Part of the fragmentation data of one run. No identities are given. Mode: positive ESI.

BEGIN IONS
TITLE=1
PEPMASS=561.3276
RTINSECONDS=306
116.040 43
171.106 37
181.118 38
213.112 58
245.142 39
268.198 37
365.354 42
373.220 53
387.241 48
397.244 41
525.301 100
543.314 58
544.326 47
545.325 40
END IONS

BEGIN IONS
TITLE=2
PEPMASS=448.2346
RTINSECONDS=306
133.064 100
139.075 27
140.066 25
173.082 27
183.007 33
289.154 25
297.050 26
297.131 70
298.137 46
299.144 27
303.228 26
305.132 25
373.232 25
429.243 25
END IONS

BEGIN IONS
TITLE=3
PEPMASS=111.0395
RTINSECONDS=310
87.006 95
91.028 94
93.068 100
96.008 14
111.039 52
END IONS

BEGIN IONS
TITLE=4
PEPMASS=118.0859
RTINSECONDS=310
118.087 100
END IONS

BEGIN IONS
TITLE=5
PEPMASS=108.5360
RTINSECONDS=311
75.538 37
77.997 39
98.413 37
98.486 40
98.511 100
98.745 21
98.780 14
END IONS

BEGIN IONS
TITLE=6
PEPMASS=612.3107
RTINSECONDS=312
140.111 70
159.039 61
204.863 74
247.097 75
247.141 67
255.105 81
258.024 76
317.942 63
331.236 100
356.194 67
417.193 80
438.212 64
453.232 80
609.377 63
END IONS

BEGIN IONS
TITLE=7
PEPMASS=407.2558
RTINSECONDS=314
121.042 28
133.081 23
159.139 21
163.106 23
165.128 23
195.075 33
297.043 23
332.000 26
347.239 35
378.160 35
389.250 22
390.227 26
405.259 23
407.255 100
END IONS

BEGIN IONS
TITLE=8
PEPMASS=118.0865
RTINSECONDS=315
76.808 2
118.087 100
END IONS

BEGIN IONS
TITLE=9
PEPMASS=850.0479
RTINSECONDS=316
245.014 21
270.969 28
285.062 23
414.210 24
455.220 19
551.328 21
592.211 21
600.284 18
655.463 19
675.964 28
696.376 19
808.000 100
840.868 19
850.059 22
END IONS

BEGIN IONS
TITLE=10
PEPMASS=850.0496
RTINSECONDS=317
143.106 41
151.849 59
247.935 49
267.014 43
280.921 41
366.248 54
464.286 39
547.321 49
563.981 45
635.303 53
676.036 52
799.481 51
808.012 100
837.476 43
END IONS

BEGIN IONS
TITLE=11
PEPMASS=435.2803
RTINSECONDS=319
121.039 43
127.111 17
224.949 25
231.163 21
243.126 21
294.943 24
336.218 17
377.209 21
379.855 18
395.183 23
417.275 51
419.205 19
433.443 21
435.284 100
END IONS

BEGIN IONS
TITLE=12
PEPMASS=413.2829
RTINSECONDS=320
107.080 29
119.085 100
135.080 44
168.042 30
209.151 26
222.947 33
245.123 28
275.167 26
275.246 28
282.159 33
346.095 50
373.224 29
375.243 25
395.333 30
END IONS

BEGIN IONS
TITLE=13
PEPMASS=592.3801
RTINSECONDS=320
125.098 61
161.119 72
188.100 61
219.028 70
239.060 58
267.205 59
318.126 60
329.195 63
352.217 60
399.192 52
415.254 52
495.696 80
515.163 51
557.364 100
END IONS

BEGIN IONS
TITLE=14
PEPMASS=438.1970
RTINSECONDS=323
95.089 36
121.035 33
139.052 37
139.075 33
140.071 41
151.093 35
161.124 37
244.964 46
246.975 40
293.191 32
307.188 35
418.302 43
421.324 40
438.198 100
END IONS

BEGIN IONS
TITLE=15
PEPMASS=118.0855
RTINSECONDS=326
117.010 22
117.051 19
118.086 100
118.109 35
END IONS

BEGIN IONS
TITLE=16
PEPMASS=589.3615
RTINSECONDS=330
125.095 55
142.097 66
153.091 46
169.101 41
188.930 50
227.038 44
245.137 100
266.150 52
340.236 42
539.355 52
568.316 55
572.347 52
586.405 43
587.312 42
END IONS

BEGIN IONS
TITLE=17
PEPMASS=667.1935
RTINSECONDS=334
107.039 20
233.145 22
239.168 19
244.109 26
251.012 21
263.162 20
343.184 28
353.079 100
353.123 23
354.082 51
465.289 21
502.741 25
507.656 23
525.334 23
END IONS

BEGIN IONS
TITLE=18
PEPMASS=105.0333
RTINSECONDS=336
77.038 14
84.083 4
85.032 11
95.050 13
99.955 12
102.023 9
105.033 100
END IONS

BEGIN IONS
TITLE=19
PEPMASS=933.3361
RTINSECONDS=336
337.106 48
338.105 16
381.173 16
389.085 26
390.095 25
421.214 17
451.053 33
469.044 22
471.068 16
619.223 100
620.225 38
621.325 17
763.439 17
933.333 19
END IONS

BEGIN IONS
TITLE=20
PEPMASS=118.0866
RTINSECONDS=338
77.022 21
118.087 100
END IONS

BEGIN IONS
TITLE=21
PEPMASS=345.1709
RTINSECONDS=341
83.081 17
95.083 19
140.069 20
144.988 31
163.004 100
163.073 21
164.011 23
164.082 19
181.014 22
184.200 17
223.143 19
223.169 19
343.224 18
345.176 86
END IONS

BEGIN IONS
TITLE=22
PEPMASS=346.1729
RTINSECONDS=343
113.059 36
163.005 100
181.022 21
229.139 35
233.132 35
268.879 15
270.972 29
281.095 17
282.874 13
291.257 20
292.198 27
327.275 31
344.186 28
346.173 20
END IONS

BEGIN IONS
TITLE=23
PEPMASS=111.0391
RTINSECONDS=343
88.021 70
92.982 20
96.014 61
97.028 44
99.013 16
102.037 100
105.014 43
END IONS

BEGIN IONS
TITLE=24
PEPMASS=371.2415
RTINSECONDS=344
168.974 28
203.143 35
205.162 24
255.235 100
255.270 28
261.122 31
306.091 29
322.064 26
329.181 22
352.225 25
369.164 25
369.259 30
369.302 18
371.241 62
END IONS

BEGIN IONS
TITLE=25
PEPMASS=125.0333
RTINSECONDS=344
89.961 100
END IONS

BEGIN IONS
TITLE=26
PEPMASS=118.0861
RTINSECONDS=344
118.087 100
118.129 17
END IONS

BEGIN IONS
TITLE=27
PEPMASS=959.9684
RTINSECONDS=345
133.085 61
168.038 45
199.075 58
207.069 59
248.145 74
509.288 43
642.393 49
645.344 44
663.345 45
837.788 51
850.031 42
911.503 63
924.410 40
959.976 100
END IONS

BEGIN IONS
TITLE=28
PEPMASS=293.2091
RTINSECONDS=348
97.065 36
109.099 36
123.093 40
143.087 36
151.110 100
158.959 40
161.063 35
161.091 42
161.124 39
174.103 33
191.142 39
247.982 53
274.920 33
293.211 48
END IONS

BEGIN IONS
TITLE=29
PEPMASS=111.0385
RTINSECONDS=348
96.008 53
99.012 100
END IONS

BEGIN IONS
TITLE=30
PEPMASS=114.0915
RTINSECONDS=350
102.526 5
114.093 100
END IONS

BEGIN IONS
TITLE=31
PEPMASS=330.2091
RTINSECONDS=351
149.059 100
195.059 38
197.141 40
217.085 32
223.205 37
268.258 27
271.191 20
271.221 7
274.165 27
279.235 67
302.205 22
326.143 19
328.153 32
END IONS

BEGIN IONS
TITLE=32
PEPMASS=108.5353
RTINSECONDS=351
77.999 37
89.505 43
97.526 45
98.510 100
END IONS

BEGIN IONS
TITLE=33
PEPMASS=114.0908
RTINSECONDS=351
97.043 25
114.093 100
END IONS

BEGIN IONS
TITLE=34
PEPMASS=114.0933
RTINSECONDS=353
86.407 7
90.015 28
91.542 28
99.517 29
114.090 100
END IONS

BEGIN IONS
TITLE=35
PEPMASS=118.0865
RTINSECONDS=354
88.590 7
102.051 18
118.083 100
END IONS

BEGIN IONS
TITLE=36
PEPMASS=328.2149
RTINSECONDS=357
85.099 18
91.054 15
99.120 13
113.063 15
113.129 15
155.105 11
169.194 32
231.233 100
248.261 24
249.265 14
266.942 11
283.034 11
305.142 11
315.137 12
END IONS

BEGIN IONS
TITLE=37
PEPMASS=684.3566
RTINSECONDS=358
140.071 12
180.931 10
227.143 11
235.127 11
264.198 11
297.094 15
337.174 11
339.723 12
355.151 100
356.152 29
357.146 13
357.174 13
602.386 12
681.318 11
END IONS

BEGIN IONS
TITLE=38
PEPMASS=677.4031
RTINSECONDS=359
140.066 42
149.137 46
211.145 43
253.214 100
256.032 45
330.208 43
333.169 93
335.162 56
365.130 43
424.234 45
469.327 42
579.361 57
639.418 43
641.426 43
END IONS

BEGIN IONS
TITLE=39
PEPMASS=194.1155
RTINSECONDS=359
89.058 51
135.042 36
135.926 39
194.118 100
END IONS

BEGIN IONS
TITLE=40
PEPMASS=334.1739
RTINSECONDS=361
100.947 11
149.059 100
150.063 45
165.087 30
247.047 33
253.215 58
254.220 47
263.120 9
315.893 45
END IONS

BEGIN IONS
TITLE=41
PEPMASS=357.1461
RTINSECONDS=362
123.119 41
133.083 29
138.134 36
155.142 39
161.134 40
202.059 35
230.909 24
245.226 39
277.096 32
317.109 34
331.213 25
349.224 24
355.185 23
357.146 100
END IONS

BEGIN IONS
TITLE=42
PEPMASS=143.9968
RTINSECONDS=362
100.028 65
102.032 100
118.062 28
128.083 49
END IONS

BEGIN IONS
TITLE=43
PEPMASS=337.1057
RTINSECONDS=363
104.104 23
115.089 32
160.887 21
170.157 29
187.107 31
191.019 25
205.154 35
207.137 32
241.195 36
275.203 34
288.887 40
303.194 31
319.280 38
337.105 100
END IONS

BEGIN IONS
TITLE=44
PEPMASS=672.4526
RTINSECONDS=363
127.075 68
157.082 62
177.114 61
201.127 70
225.095 57
229.157 70
249.180 66
376.218 72
512.348 73
563.111 77
585.294 57
609.097 62
633.390 100
672.460 88
END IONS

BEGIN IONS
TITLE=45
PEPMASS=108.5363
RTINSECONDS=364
97.515 60
98.514 100
98.998 12
99.301 19
END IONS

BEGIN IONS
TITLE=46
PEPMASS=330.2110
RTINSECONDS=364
105.069 93
131.091 40
149.056 100
150.059 37
187.071 48
188.900 39
211.136 59
222.146 44
227.110 40
248.248 51
283.262 39
313.298 37
326.873 47
328.211 48
END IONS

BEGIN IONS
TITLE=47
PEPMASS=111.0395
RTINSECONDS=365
91.024 77
97.026 100
100.956 76
102.031 65
END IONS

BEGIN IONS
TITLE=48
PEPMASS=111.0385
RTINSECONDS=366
87.004 78
88.023 100
92.947 60
97.028 81
105.012 59
109.039 77
111.039 73
END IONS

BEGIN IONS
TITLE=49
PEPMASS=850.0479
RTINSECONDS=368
135.086 30
225.146 30
245.933 32
258.962 29
356.299 38
365.140 30
425.296 28
483.237 29
498.303 29
589.308 31
596.360 28
600.903 30
805.513 29
808.003 100
END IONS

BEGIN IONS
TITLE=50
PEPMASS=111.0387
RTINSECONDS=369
87.002 64
90.984 18
91.025 81
96.009 96
111.037 100
END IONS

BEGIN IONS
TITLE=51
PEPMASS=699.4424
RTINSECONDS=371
139.073 15
141.862 18
177.109 17
217.108 15
221.137 17
252.097 15
335.228 18
351.248 16
355.227 15
356.155 21
399.177 26
451.208 15
581.127 16
699.443 100
END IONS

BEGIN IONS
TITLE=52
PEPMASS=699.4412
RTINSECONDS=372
151.113 32
164.916 25
239.147 21
344.227 20
357.167 31
382.296 20
464.942 26
546.317 26
548.266 21
590.418 20
609.176 24
619.296 21
680.421 22
699.445 100
END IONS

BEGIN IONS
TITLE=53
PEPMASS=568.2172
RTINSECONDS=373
149.061 100
150.061 23
150.093 10
193.084 29
194.091 13
341.104 47
342.161 9
353.195 11
359.110 11
359.922 11
385.123 19
431.215 11
499.275 12
568.218 10
END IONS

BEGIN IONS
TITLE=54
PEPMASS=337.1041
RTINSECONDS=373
102.089 28
151.095 28
163.932 42
247.081 34
256.255 37
270.083 26
273.044 40
274.172 31
296.132 39
304.049 40
311.201 35
319.077 26
320.150 40
337.103 100
END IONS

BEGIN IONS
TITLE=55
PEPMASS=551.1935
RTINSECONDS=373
149.037 41
149.059 100
150.061 41
193.085 34
208.935 36
286.914 32
339.005 42
371.160 46
395.483 38
435.188 33
494.294 44
504.262 37
526.996 43
539.498 34
END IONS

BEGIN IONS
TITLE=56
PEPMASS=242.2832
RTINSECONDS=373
90.976 57
107.962 19
179.067 25
215.182 39
242.280 100
END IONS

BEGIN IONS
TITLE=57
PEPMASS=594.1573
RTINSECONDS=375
130.116 37
177.093 35
193.050 100
250.119 43
280.152 47
337.167 36
354.976 35
385.087 42
511.282 35
533.257 38
576.960 38
577.136 95
585.313 42
591.394 42
END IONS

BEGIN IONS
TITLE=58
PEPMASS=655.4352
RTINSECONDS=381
184.079 42
192.118 49
220.133 47
339.157 100
344.217 100
395.289 44
412.241 44
436.324 47
438.232 42
453.338 44
620.419 53
639.423 66
641.294 44
648.544 52
END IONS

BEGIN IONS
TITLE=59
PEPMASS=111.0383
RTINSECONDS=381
88.023 84
99.011 100
100.033 96
108.063 34
END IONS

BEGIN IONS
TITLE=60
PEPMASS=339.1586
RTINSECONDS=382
125.033 41
142.942 27
221.190 29
241.106 32
244.902 33
304.271 24
321.289 31
337.110 45
339.158 100
END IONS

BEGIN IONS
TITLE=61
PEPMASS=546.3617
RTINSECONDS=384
85.114 44
142.094 38
177.117 52
247.205 56
248.211 41
257.254 46
289.188 46
301.169 48
349.889 50
451.363 46
452.378 41
452.458 44
468.391 100
541.042 40
END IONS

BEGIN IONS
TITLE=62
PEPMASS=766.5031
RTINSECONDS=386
110.100 53
133.090 61
163.113 52
177.117 98
273.225 49
283.172 48
327.207 49
333.189 61
337.101 52
357.159 48
397.260 50
544.385 48
759.002 49
766.501 100
END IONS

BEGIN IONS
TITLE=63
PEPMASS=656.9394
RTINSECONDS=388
133.087 100
165.092 56
172.126 39
177.114 39
227.201 35
247.202 44
375.258 31
411.173 34
561.395 74
639.383 43
639.438 32
647.922 55
648.933 55
656.945 50
END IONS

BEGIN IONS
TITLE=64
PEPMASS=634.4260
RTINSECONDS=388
89.062 23
102.069 24
133.087 36
208.143 26
247.210 25
309.191 27
330.741 24
407.204 25
533.128 27
539.414 34
556.440 100
557.439 48
631.471 26
634.421 58
END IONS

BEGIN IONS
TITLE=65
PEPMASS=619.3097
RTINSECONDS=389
129.048 21
199.120 18
265.109 19
283.202 20
307.181 20
320.229 18
344.146 22
355.190 19
498.556 24
499.358 25
504.285 22
610.291 19
617.438 20
619.311 100
END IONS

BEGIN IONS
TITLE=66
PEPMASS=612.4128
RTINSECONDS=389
121.064 17
133.083 20
161.094 18
227.200 100
247.218 20
311.292 19
352.755 20
365.275 19
369.149 18
470.673 18
506.265 22
517.365 26
603.893 30
612.414 57
END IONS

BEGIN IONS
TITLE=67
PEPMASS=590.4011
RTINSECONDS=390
171.121 55
177.104 69
239.156 57
243.145 63
247.207 50
290.186 61
303.180 53
495.411 50
512.416 55
556.268 53
581.878 100
582.263 56
584.347 60
590.396 53
END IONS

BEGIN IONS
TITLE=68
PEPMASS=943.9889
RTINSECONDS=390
158.969 88
216.924 65
225.137 88
247.197 100
309.229 80
340.061 84
424.247 72
487.442 81
508.786 83
526.273 87
568.753 71
643.270 68
667.432 84
897.182 72
END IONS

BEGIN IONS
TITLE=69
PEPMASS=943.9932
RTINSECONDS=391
161.091 37
355.092 36
373.274 42
465.229 47
603.341 48
618.386 38
653.098 40
704.320 40
726.374 37
766.458 43
809.450 40
870.079 42
907.875 42
943.996 100
END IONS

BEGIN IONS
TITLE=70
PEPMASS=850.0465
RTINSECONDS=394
160.083 37
234.966 33
304.157 35
319.935 37
351.214 34
430.267 40
451.968 39
548.308 34
617.181 35
691.329 41
767.967 44
769.411 33
808.000 100
817.496 39
END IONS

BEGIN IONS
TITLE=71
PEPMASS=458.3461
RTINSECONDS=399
131.091 56
140.066 46
147.081 45
165.097 45
223.149 46
243.045 58
247.217 55
293.055 46
297.122 50
299.199 46
345.238 47
382.393 50
441.320 100
442.327 46
END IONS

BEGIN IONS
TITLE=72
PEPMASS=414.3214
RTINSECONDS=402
85.103 36
114.110 29
119.051 28
122.070 31
167.031 32
255.229 27
271.155 100
318.204 35
336.262 41
339.216 41
355.216 33
395.353 27
397.293 25
399.010 29
END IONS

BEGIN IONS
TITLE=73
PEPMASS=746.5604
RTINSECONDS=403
87.042 30
123.082 31
125.135 31
133.091 33
177.111 25
340.776 37
383.185 26
386.189 28
397.304 24
480.366 27
549.311 25
587.109 35
730.543 24
746.557 100
END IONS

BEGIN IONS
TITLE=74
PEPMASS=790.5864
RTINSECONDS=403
89.064 33
115.078 41
183.096 32
247.100 33
345.249 40
386.189 36
415.186 33
549.421 35
587.210 35
620.895 32
628.806 32
762.441 37
787.419 31
790.592 100
END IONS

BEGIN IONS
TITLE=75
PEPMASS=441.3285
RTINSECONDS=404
87.043 53
107.068 58
125.066 64
140.074 51
177.114 100
286.928 56
301.275 52
340.206 49
348.717 57
377.217 52
383.183 77
385.193 61
432.807 98
432.836 52
END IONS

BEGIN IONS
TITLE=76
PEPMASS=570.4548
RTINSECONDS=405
133.085 39
157.052 26
177.109 24
309.187 20
316.232 20
371.234 39
384.203 22
435.341 24
551.379 22
553.434 66
554.417 22
557.098 20
568.833 25
570.456 100
END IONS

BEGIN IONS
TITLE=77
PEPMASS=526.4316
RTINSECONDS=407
89.061 59
127.077 43
148.122 34
177.114 72
181.191 34
185.100 34
246.042 33
263.230 35
271.222 38
383.184 41
451.985 39
509.405 47
510.414 54
526.425 100
END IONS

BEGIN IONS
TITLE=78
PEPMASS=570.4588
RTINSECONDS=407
105.072 15
133.086 22
139.108 12
177.111 13
227.242 19
346.288 12
359.210 14
371.228 16
485.289 14
523.295 12
538.336 17
553.431 38
561.683 12
570.458 100
END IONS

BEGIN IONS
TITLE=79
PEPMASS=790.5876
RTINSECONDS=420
133.087 35
141.165 28
177.110 30
191.962 35
371.252 31
428.244 28
483.311 35
531.137 40
692.615 34
727.639 31
737.421 39
775.466 29
783.498 32
790.594 100
END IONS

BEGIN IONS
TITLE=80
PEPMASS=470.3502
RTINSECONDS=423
89.059 79
121.105 73
133.084 78
194.064 66
254.144 82
265.179 100
295.702 74
303.231 68
318.201 67
370.303 74
435.221 72
450.261 79
452.369 68
453.347 88
END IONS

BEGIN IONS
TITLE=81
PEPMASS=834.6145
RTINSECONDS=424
89.061 13
117.093 7
124.081 10
133.085 14
177.114 8
265.156 7
370.962 8
372.975 7
483.391 8
570.210 7
626.884 9
817.572 15
818.879 8
834.616 100
END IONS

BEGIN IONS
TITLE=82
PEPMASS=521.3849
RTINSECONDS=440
89.058 49
114.089 43
133.088 62
144.080 43
165.092 44
177.108 49
232.128 45
276.154 43
298.673 51
308.230 48
370.173 46
415.271 50
512.868 70
513.368 100
END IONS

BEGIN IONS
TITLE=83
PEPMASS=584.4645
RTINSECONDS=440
127.149 40
177.112 39
197.133 42
227.176 37
309.188 50
329.155 45
347.154 39
391.190 37
539.023 36
539.919 45
567.444 73
567.483 37
568.436 49
584.461 100
END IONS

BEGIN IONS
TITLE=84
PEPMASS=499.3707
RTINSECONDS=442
168.038 54
174.090 57
175.125 49
205.097 52
210.118 48
234.963 45
243.157 45
293.280 46
294.933 46
366.880 47
441.218 46
490.878 49
496.428 53
497.362 100
END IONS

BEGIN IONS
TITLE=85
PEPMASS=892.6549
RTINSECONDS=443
89.060 34
97.098 16
115.074 16
131.070 19
133.084 17
252.085 16
267.173 17
285.275 18
368.798 17
536.345 16
547.312 17
875.623 36
876.483 16
892.654 100
END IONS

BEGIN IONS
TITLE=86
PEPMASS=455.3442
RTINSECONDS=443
89.058 61
102.071 41
107.070 37
133.087 51
155.097 44
177.109 46
210.118 38
306.244 40
308.232 45
340.226 45
436.373 47
446.832 100
447.332 63
448.825 39
END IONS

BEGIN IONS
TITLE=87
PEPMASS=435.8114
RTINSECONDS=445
124.081 62
133.086 100
177.114 53
210.112 49
221.135 52
254.147 47
329.183 70
330.199 56
330.243 50
421.346 71
421.373 57
424.821 49
425.315 77
428.296 56
END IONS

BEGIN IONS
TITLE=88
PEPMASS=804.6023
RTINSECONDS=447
117.094 32
133.089 63
134.092 32
173.134 30
177.115 44
272.142 25
273.166 29
461.280 27
464.436 39
476.987 30
681.221 27
761.580 29
776.669 29
804.605 100
END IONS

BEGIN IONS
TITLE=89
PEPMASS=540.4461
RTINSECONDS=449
107.070 61
133.088 98
146.097 51
166.090 52
177.109 100
177.130 52
190.126 55
232.125 56
317.698 53
327.207 56
404.981 51
504.339 56
523.423 99
524.422 66
END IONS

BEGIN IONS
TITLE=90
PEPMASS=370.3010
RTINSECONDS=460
118.094 11
152.084 11
193.195 15
201.164 12
219.040 9
228.058 10
266.940 13
315.162 15
317.220 18
325.197 9
351.118 8
363.105 8
367.227 12
370.297 100
END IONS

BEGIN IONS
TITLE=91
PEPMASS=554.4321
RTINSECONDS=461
86.102 21
97.102 26
124.074 24
164.108 21
217.179 22
274.182 21
283.179 21
327.294 23
333.886 22
425.149 23
525.449 22
537.432 59
538.447 48
554.428 100
END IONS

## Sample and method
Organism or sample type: Homo sapiens
MS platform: maXis
This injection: material: skin swab, Arm; time: week 6.5; treatment: common beauty products applied; clinical group: healthy; method: C18 positive ESI, maXis Q-TOF
Dataset: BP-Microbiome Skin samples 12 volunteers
